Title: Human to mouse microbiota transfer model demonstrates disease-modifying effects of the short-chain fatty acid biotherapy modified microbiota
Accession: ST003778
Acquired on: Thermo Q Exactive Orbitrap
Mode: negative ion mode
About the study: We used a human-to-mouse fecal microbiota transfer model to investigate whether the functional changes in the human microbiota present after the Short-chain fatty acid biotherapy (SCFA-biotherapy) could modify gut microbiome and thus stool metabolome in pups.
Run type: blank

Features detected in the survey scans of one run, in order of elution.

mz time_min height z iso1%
295.1816 0.09 3.1e4 - -
100.9880 0.11 3.5e4 - -
227.1658 0.14 2.9e4 - -
288.8853 0.27 4.2e4 - -
375.8687 0.29 3.8e4 - -
122.0359 0.30 5.3e4 - -
134.0722 0.30 3.1e4 - -
299.2589 0.33 3.7e4 - -
336.8887 0.33 3.0e4 - -
215.8373 0.37 3.3e4 - -
326.8511 0.45 3.0e4 - -
203.8688 0.51 3.1e4 - -
389.8722 0.75 2.9e4 - -
288.8856 0.77 4.1e4 - -
417.8518 0.83 3.0e4 - -
386.2371 0.83 2.9e4 - -
495.2912 0.95 3.0e4 - -
311.8916 0.96 4.5e4 - -
133.0516 1.05 1.0e5 - -
92.0253 1.05 9.1e4 - -
138.0671 1.05 7.8e4 - -
175.0620 1.05 5.0e4 - -
189.0777 1.05 3.9e4 - -
146.0722 1.05 3.3e4 - -
144.0566 1.05 3.1e4 - -
216.0880 1.05 2.9e4 - -
652.7871 1.18 3.1e4 - -
366.8435 1.19 3.6e4 - -
249.1493 1.21 2.9e4 - -
261.1368 1.22 3.6e4 - -
158.9760 1.22 3.1e4 - -
211.1338 1.27 3.3e4 - -
289.8905 1.35 3.0e4 - -
121.0515 1.37 8.2e4 - -
179.0562 1.37 3.5e4 - -
258.9089 1.42 3.4e4 - -
327.2328 1.56 3.1e4 - -
121.0517 1.73 4.9e4 - -
122.0360 1.73 4.2e4 - -
105.0456 1.73 3.5e4 - -
95.0249 1.73 3.0e4 - -
180.0664 1.73 3.0e4 - -
189.0775 1.73 2.9e4 - -
392.8545 1.77 3.2e4 - -
462.8678 1.77 3.2e4 - -
239.9293 1.82 3.6e4 - -
336.8891 1.84 3.5e4 - -
177.0777 1.85 3.1e4 - -
762.4777 1.89 2.9e4 - -
100.9880 2.00 3.9e4 - -
131.0712 2.02 3.0e4 - -
375.8685 2.16 3.2e4 - -
140.9336 2.27 3.0e4 - -
248.8947 2.31 3.3e4 - -
417.8519 2.32 3.0e4 - -
288.8853 2.36 3.1e4 - -
162.0671 2.40 3.1e4 - -
136.0515 2.44 9.3e4 - -
120.0566 2.44 9.3e4 - -
118.0409 2.44 8.1e4 - -
121.0516 2.44 7.8e4 - -
130.0408 2.44 6.6e4 - -
150.0671 2.44 6.5e4 - -
133.0515 2.44 6.2e4 - -
148.0515 2.44 6.2e4 - -
149.0464 2.44 4.4e4 - -
177.0778 2.44 4.2e4 - -
175.0620 2.44 4.2e4 - -
144.0566 2.44 4.2e4 - -
189.0775 2.44 3.8e4 - -
196.0615 2.44 2.9e4 - -
103.0147 2.49 3.0e4 - -
225.0768 2.52 2.9e4 - -
179.0561 2.55 3.1e4 - -
139.0511 2.55 3.0e4 - -
209.0916 2.68 3.3e4 - -
260.8795 2.73 2.9e4 - -
248.9730 3.08 3.0e4 - -
320.8964 3.15 2.9e4 - -
175.0618 3.15 2.9e4 - -
122.0360 3.16 3.5e4 - -
165.0406 3.18 5.4e4 - -
100.9959 3.20 3.0e4 - -
239.0585 3.23 5.0e4 - -
356.0006 3.29 2.9e4 - -
230.9358 3.31 3.0e4 - -
130.0409 3.37 5.8e4 - -
105.0456 3.37 3.5e4 - -
162.0672 3.37 3.0e4 - -
120.0453 3.41 2.9e4 - -
169.0868 3.49 3.0e4 - -
85.0293 3.49 2.8e4 - -
272.0184 3.52 3.1e4 - -
225.7957 3.54 3.4e4 - -
288.8858 3.54 3.4e4 - -
301.2172 3.55 2.9e4 - -
136.0515 3.62 1.0e5 - -
111.0563 3.62 8.6e4 - -
92.0253 3.62 7.4e4 - -
110.0358 3.62 7.4e4 - -
148.0516 3.62 7.2e4 - -
105.0456 3.62 5.0e4 - -
95.0249 3.62 4.8e4 - -
177.0780 3.62 4.7e4 - -
175.0620 3.62 3.9e4 - -
149.0462 3.62 3.0e4 - -
198.9541 3.63 6.3e4 - -
260.9286 3.70 4.6e4 - -
122.0361 3.83 3.3e4 - -
201.0769 3.83 2.9e4 - -
180.0413 3.89 2.9e4 - -
165.0406 4.00 6.6e4 - -
175.0619 4.07 3.2e4 - -
122.0360 4.07 3.1e4 - -
360.8873 4.23 3.9e4 - -
168.0664 4.31 3.0e4 - -
426.8591 4.36 4.0e4 - -
282.9105 4.42 4.2e4 - -
560.8099 4.46 2.9e4 - -
305.0824 4.49 4.5e4 - -
288.8852 4.55 3.2e4 - -
298.9135 4.60 3.0e4 - -
107.0361 4.68 1.2e5 - -
132.0566 4.68 1.0e5 - -
136.0515 4.68 7.0e4 - -
130.0409 4.68 5.5e4 - -
110.0358 4.68 4.9e4 - -
150.0671 4.68 4.7e4 - -
122.0360 4.68 3.7e4 - -
105.0456 4.68 3.4e4 - -
175.0618 4.68 3.2e4 - -
160.0616 4.70 3.3e4 - -
107.0361 4.81 8.6e4 - -
100.9880 4.84 4.1e4 - -
456.8604 4.86 2.9e4 - -
254.2206 4.96 3.4e4 - -
145.0513 5.05 1.0e5 - -
132.0565 5.05 1.0e5 - -
136.0515 5.05 7.6e4 - -
133.0516 5.05 5.7e4 - -
122.0360 5.05 3.5e4 - -
288.8855 5.10 3.6e4 - -
104.0432 5.20 4.5e4 - -
213.0556 5.20 3.8e4 - -
237.1353 5.25 4.6e4 - -
220.9360 5.26 6.1e4 - -
100.9924 5.31 3.0e4 - -
417.8549 5.47 3.4e4 - -
512.8303 5.57 2.9e4 - -
100.9963 5.58 3.2e4 - -
229.0504 5.60 3.0e4 - -
288.8962 5.62 4.5e4 - -
372.8771 5.62 3.8e4 - -
348.8828 5.63 5.2e4 - -
239.9294 5.70 3.7e4 - -
136.0766 5.83 3.9e4 - -
258.9088 5.84 3.6e4 - -
386.2371 5.86 3.1e4 - -
505.9897 5.89 3.3e4 - -
556.7924 5.99 3.1e4 - -
366.8435 6.03 3.2e4 - -
373.8831 6.05 3.0e4 - -
162.0559 6.05 2.9e4 - -
353.8884 6.07 2.9e4 - -
100.9736 6.11 2.9e4 - -
640.7760 6.15 3.5e4 - -
417.8545 6.15 2.9e4 - -
371.8714 6.19 3.5e4 - -
474.3133 6.27 2.9e4 - -
537.2868 6.29 5.8e4 - -
132.0565 6.31 7.1e4 - -
91.0300 6.31 7.0e4 - -
110.0357 6.31 4.6e4 - -
97.0406 6.31 3.9e4 - -
134.0360 6.31 3.8e4 - -
198.0774 6.31 3.7e4 - -
133.0513 6.31 3.6e4 - -
130.0409 6.31 3.4e4 - -
148.0515 6.31 3.3e4 - -
150.0671 6.31 3.2e4 - -
185.0454 6.31 3.2e4 - -
122.0359 6.31 3.1e4 - -
271.2277 6.31 2.9e4 - -
107.0442 6.35 3.1e4 - -
230.9358 6.35 3.0e4 - -
714.4751 6.39 5.2e4 - -
156.9519 6.43 3.1e4 - -
336.8881 6.47 3.7e4 - -
199.0976 6.48 3.1e4 - -
389.8738 6.56 2.9e4 - -
100.9967 6.59 4.1e4 - -
485.8468 6.59 3.4e4 - -
94.9908 6.59 3.2e4 - -
227.1288 6.61 3.2e4 - -
505.9901 6.63 3.0e4 - -
169.9286 6.64 3.1e4 - -
107.0361 6.69 7.8e4 - -
377.1583 6.71 3.0e4 - -
150.0670 6.74 2.9e4 - -
100.9924 6.75 2.9e4 - -
